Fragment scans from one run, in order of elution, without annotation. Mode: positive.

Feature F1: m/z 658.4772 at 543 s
81.0330 = 24
115.1130 = 73
116.1182 = 22
117.0914 = 62
173.1547 = 100
174.1549 = 25
175.1345 = 25
214.1562 = 35
231.1959 = 37
233.1730 = 35
249.2053 = 21
289.2367 = 22
387.2751 = 23
555.3613 = 25

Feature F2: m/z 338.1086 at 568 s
170.0164 = 100
255.0021 = 57
336.1814 = 69

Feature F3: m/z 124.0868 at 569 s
123.0933 = 20
123.9616 = 5
124.0392 = 6
124.0875 = 100
124.1235 = 6

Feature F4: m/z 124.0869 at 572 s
83.0623 = 5
124.0865 = 100

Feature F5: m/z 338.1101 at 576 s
269.1553 = 100
291.8748 = 60

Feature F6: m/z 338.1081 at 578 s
86.0764 = 12
139.0358 = 54
183.0337 = 52
254.1490 = 60
267.1566 = 46
279.0431 = 38
280.1586 = 33
319.1870 = 37
338.1074 = 100

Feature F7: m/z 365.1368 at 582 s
151.1008 = 11
158.9681 = 16
194.9861 = 5
228.9966 = 14
243.0721 = 14
351.2166 = 7
363.1690 = 12
363.2123 = 12
365.1350 = 100

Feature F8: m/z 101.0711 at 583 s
101.0708 = 100

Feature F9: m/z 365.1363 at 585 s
151.0961 = 20
209.1067 = 18
231.0568 = 14
243.0724 = 9
326.3435 = 10
329.8280 = 6
330.8596 = 10
332.9712 = 16
336.2498 = 17
348.1856 = 10
363.1739 = 13
363.2024 = 18
365.1354 = 100

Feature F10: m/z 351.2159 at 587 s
163.1281 = 21
203.1400 = 24
279.1606 = 21
290.8871 = 22
292.9796 = 27
333.2731 = 20
335.1772 = 18
349.1378 = 16
349.1973 = 17
351.2172 = 100

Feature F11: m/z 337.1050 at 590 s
152.1043 = 11
203.8705 = 8
242.8526 = 3
267.1613 = 13
268.1322 = 10
269.1310 = 7
319.2777 = 5
335.1950 = 16
337.1063 = 100

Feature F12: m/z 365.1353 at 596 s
115.1167 = 23
226.9592 = 22
247.1266 = 17
304.9807 = 11
347.2180 = 11
365.1381 = 100

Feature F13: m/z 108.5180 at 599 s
74.9458 = 27
88.0072 = 33
89.9514 = 26
90.9430 = 20
98.0143 = 68
100.0141 = 100

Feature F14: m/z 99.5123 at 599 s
78.9971 = 48
79.0184 = 16
83.1188 = 26
85.9475 = 23
88.0062 = 100
88.0221 = 22
89.0001 = 36
94.9059 = 23
94.9447 = 24
96.0111 = 33
97.0075 = 45
97.9506 = 28
98.0082 = 52

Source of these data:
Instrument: maXis
Method: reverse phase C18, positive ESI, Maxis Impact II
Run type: blank
Title: Lululemon clothes study
MassIVE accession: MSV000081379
